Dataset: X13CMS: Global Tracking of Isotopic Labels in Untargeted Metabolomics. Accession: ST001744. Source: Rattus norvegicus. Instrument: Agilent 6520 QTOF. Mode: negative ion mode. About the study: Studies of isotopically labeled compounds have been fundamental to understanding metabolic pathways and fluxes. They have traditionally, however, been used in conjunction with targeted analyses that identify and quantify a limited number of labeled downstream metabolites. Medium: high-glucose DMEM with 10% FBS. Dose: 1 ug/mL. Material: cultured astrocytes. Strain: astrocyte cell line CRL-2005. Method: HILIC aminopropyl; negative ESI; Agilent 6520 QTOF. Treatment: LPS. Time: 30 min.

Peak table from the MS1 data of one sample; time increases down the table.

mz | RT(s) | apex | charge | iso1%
365.119 | 12 | 2.3e3 | - | -
289.117 | 14 | 5.0e3 | - | -
294.983 | 18 | 2.4e3 | - | -
100.986 | 22 | 2.9e3 | - | -
276.092 | 25 | 3.7e3 | - | -
344.995 | 26 | 3.3e3 | - | -
133.000 | 26 | 2.4e3 | - | -
248.057 | 30 | 3.1e3 | - | -
353.132 | 36 | 2.6e3 | - | -
272.084 | 38 | 2.2e3 | - | -
176.980 | 41 | 2.3e3 | - | -
287.092 | 43 | 2.4e3 | - | -
288.069 | 44 | 3.3e3 | - | -
294.981 | 46 | 2.6e3 | - | -
248.051 | 47 | 3.5e3 | - | -
286.909 | 47 | 2.9e3 | - | -
100.987 | 48 | 3.2e3 | - | -
131.035 | 49 | 2.2e3 | - | -
131.038 | 52 | 2.5e3 | - | -
36.967 | 54 | 2.5e3 | - | -
286.098 | 56 | 3.8e3 | - | -
100.987 | 58 | 3.4e3 | - | -
248.054 | 58 | 3.3e3 | - | -
365.116 | 58 | 2.6e3 | - | -
185.148 | 59 | 2.2e3 | - | -
141.012 | 61 | 3.5e3 | - | -
366.148 | 62 | 2.4e3 | - | -
132.999 | 63 | 2.3e3 | - | -
294.980 | 65 | 2.6e3 | - | -
287.095 | 65 | 2.2e3 | - | -
248.057 | 66 | 3.0e3 | - | -
253.068 | 67 | 2.9e3 | - | -
235.950 | 68 | 2.6e3 | - | -
353.132 | 70 | 2.4e3 | - | -
154.061 | 70 | 2.2e3 | - | -
294.983 | 71 | 2.5e3 | - | -
345.000 | 76 | 2.7e3 | - | -
454.312 | 77 | 5.0e3 | - | -
488.297 | 77 | 2.8e3 | - | -
426.281 | 78 | 6.7e3 | 1 | 30
460.267 | 78 | 4.1e3 | - | -
366.152 | 82 | 2.5e3 | - | -
131.038 | 82 | 2.4e3 | - | -
210.928 | 82 | 3.2e3 | - | -
276.092 | 83 | 4.1e3 | - | -
145.059 | 84 | 2.6e3 | - | -
115.038 | 85 | 2.8e3 | - | -
713.122 | 87 | 2.3e3 | - | -
738.297 | 88 | 7.5e3 | - | -
1307.548 | 88 | 4.7e3 | 1 | 77
564.339 | 88 | 4.1e3 | 1 | 41
852.285 | 88 | 2.6e3 | - | -
98.971 | 88 | 2.3e3 | - | -
675.275 | 89 | 9.1e3 | 1 | 42
1083.419 | 89 | 8.1e3 | 1 | 62
891.520 | 89 | 8.1e3 | 1 | 59
809.249 | 89 | 6.0e3 | 1 | 55
580.331 | 89 | 5.4e3 | - | -
1333.575 | 89 | 5.0e3 | 1 | 79
919.550 | 89 | 4.4e3 | 1 | 57
1311.564 | 89 | 3.1e3 | - | -
725.316 | 89 | 2.6e3 | - | -
774.424 | 90 | 1.0e4 | 1 | 64
776.403 | 90 | 6.6e3 | - | -
596.325 | 90 | 4.0e3 | - | -
653.526 | 90 | 3.0e3 | - | -
635.284 | 90 | 3.0e3 | - | -
684.354 | 90 | 2.7e3 | - | -
582.287 | 90 | 2.5e3 | - | -
637.500 | 90 | 2.2e3 | - | -
760.410 | 91 | 9.4e3 | - | -
598.271 | 91 | 7.3e3 | 1 | 42
556.261 | 91 | 7.3e3 | 1 | 35
508.275 | 91 | 4.9e3 | - | -
485.065 | 91 | 4.2e3 | - | -
806.416 | 91 | 4.0e3 | - | -
754.373 | 91 | 3.4e3 | - | -
807.409 | 91 | 3.2e3 | - | -
742.427 | 91 | 3.0e3 | - | -
764.383 | 92 | 7.0e3 | 1 | 48
798.367 | 92 | 6.4e3 | - | -
651.279 | 92 | 4.8e3 | - | -
702.363 | 92 | 4.4e3 | - | -
826.382 | 92 | 3.9e3 | - | -
686.364 | 92 | 3.8e3 | - | -
718.375 | 92 | 3.6e3 | - | -
572.256 | 92 | 3.1e3 | - | -
796.385 | 92 | 3.0e3 | - | -
825.384 | 92 | 2.7e3 | - | -
788.420 | 92 | 2.3e3 | - | -
270.205 | 93 | 4.9e3 | - | -
608.291 | 93 | 3.0e3 | - | -
226.179 | 94 | 1.1e4 | - | -
165.039 | 94 | 6.6e3 | - | -
143.105 | 94 | 3.3e3 | - | -
313.076 | 96 | 7.9e3 | - | -
445.344 | 96 | 7.2e3 | - | -
515.424 | 96 | 6.8e3 | - | -
443.036 | 96 | 6.4e3 | - | -
389.065 | 96 | 5.4e3 | - | -
536.497 | 97 | 6.7e3 | - | -
235.173 | 97 | 6.7e3 | - | -
329.147 | 97 | 4.8e3 | - | -
261.131 | 98 | 7.9e3 | - | -
282.248 | 98 | 6.9e3 | - | -
495.241 | 98 | 6.5e3 | - | -
357.295 | 98 | 5.1e3 | - | -
585.503 | 98 | 1.0e4 | - | -
36.967 | 98 | 9.1e3 | - | -
349.272 | 98 | 8.8e3 | - | -
447.325 | 98 | 7.2e3 | - | -
359.162 | 99 | 9.2e3 | - | -
692.312 | 99 | 6.3e3 | - | -
315.283 | 99 | 5.2e3 | - | -
132.997 | 99 | 4.5e3 | - | -
439.293 | 100 | 8.2e3 | - | -
125.095 | 100 | 5.9e3 | - | -
221.151 | 100 | 4.7e3 | - | -
71.014 | 101 | 5.2e3 | - | -
87.010 | 101 | 4.3e3 | - | -
497.178 | 102 | 9.0e3 | - | -
370.327 | 102 | 8.6e3 | - | -
669.429 | 102 | 8.6e3 | 1 | 53
551.135 | 102 | 6.6e3 | - | -
467.304 | 102 | 5.8e3 | - | -
491.349 | 102 | 4.7e3 | - | -
276.095 | 102 | 3.7e3 | - | -
100.986 | 102 | 3.4e3 | - | -
433.201 | 103 | 7.0e3 | - | -
127.039 | 103 | 6.6e3 | - | -
843.386 | 103 | 5.9e3 | 1 | 60
249.113 | 103 | 5.1e3 | - | -
237.091 | 103 | 4.5e3 | - | -
277.119 | 103 | 4.0e3 | - | -
199.167 | 103 | 3.6e3 | - | -
366.156 | 103 | 3.3e3 | - | -
493.172 | 103 | 3.3e3 | - | -
476.209 | 103 | 3.2e3 | - | -
250.073 | 103 | 2.8e3 | - | -
334.144 | 103 | 2.5e3 | - | -
435.350 | 104 | 1.0e4 | - | -
799.367 | 104 | 7.6e3 | 1 | 65
231.100 | 104 | 3.5e3 | - | -
465.296 | 104 | 3.5e3 | - | -
491.177 | 104 | 3.2e3 | - | -
311.168 | 104 | 3.1e3 | - | -
297.139 | 104 | 2.6e3 | - | -
289.111 | 105 | 8.3e3 | - | -
384.307 | 105 | 5.8e3 | - | -
171.100 | 105 | 4.9e3 | - | -
448.169 | 105 | 4.9e3 | - | -
499.170 | 105 | 4.7e3 | - | -
467.170 | 105 | 3.1e3 | - | -
489.207 | 106 | 1.1e4 | 1 | 39
465.165 | 106 | 7.0e3 | 1 | 34
211.066 | 106 | 5.2e3 | - | -
351.095 | 106 | 2.9e3 | - | -
223.050 | 106 | 2.5e3 | - | -
513.170 | 106 | 2.4e3 | - | -
353.203 | 106 | 2.2e3 | - | -
388.153 | 107 | 8.4e3 | - | -
194.055 | 107 | 3.9e3 | - | -
140.986 | 107 | 3.8e3 | - | -
195.044 | 107 | 3.5e3 | - | -
325.180 | 107 | 3.3e3 | - | -
314.206 | 107 | 2.9e3 | - | -
223.131 | 107 | 2.5e3 | - | -
1065.480 | 107 | 2.4e3 | - | -
113.988 | 108 | 4.5e3 | - | -
225.073 | 108 | 4.0e3 | - | -
728.381 | 108 | 3.5e3 | - | -
108.021 | 108 | 3.0e3 | - | -
234.919 | 108 | 2.9e3 | - | -
382.279 | 108 | 2.8e3 | - | -
116.956 | 108 | 2.6e3 | - | -
255.023 | 108 | 2.5e3 | - | -
217.032 | 108 | 2.4e3 | - | -
285.202 | 108 | 2.3e3 | - | -
153.017 | 109 | 8.5e3 | - | -
135.045 | 109 | 7.3e3 | - | -
133.008 | 109 | 6.1e3 | - | -
83.025 | 109 | 5.9e3 | - | -
142.032 | 109 | 5.5e3 | - | -
401.160 | 109 | 4.3e3 | - | -
379.251 | 109 | 4.1e3 | - | -
99.043 | 109 | 4.0e3 | - | -
261.057 | 109 | 3.8e3 | - | -
732.278 | 109 | 3.7e3 | - | -
457.291 | 109 | 3.6e3 | - | -
194.937 | 109 | 3.5e3 | - | -
208.999 | 109 | 3.4e3 | - | -
230.173 | 109 | 3.4e3 | - | -
136.049 | 109 | 3.3e3 | - | -
251.002 | 109 | 3.2e3 | - | -
129.088 | 109 | 2.9e3 | - | -
122.036 | 109 | 2.8e3 | - | -
203.083 | 109 | 2.6e3 | - | -
287.100 | 109 | 2.3e3 | - | -
227.109 | 110 | 1.1e4 | - | -
126.994 | 110 | 8.2e3 | - | -
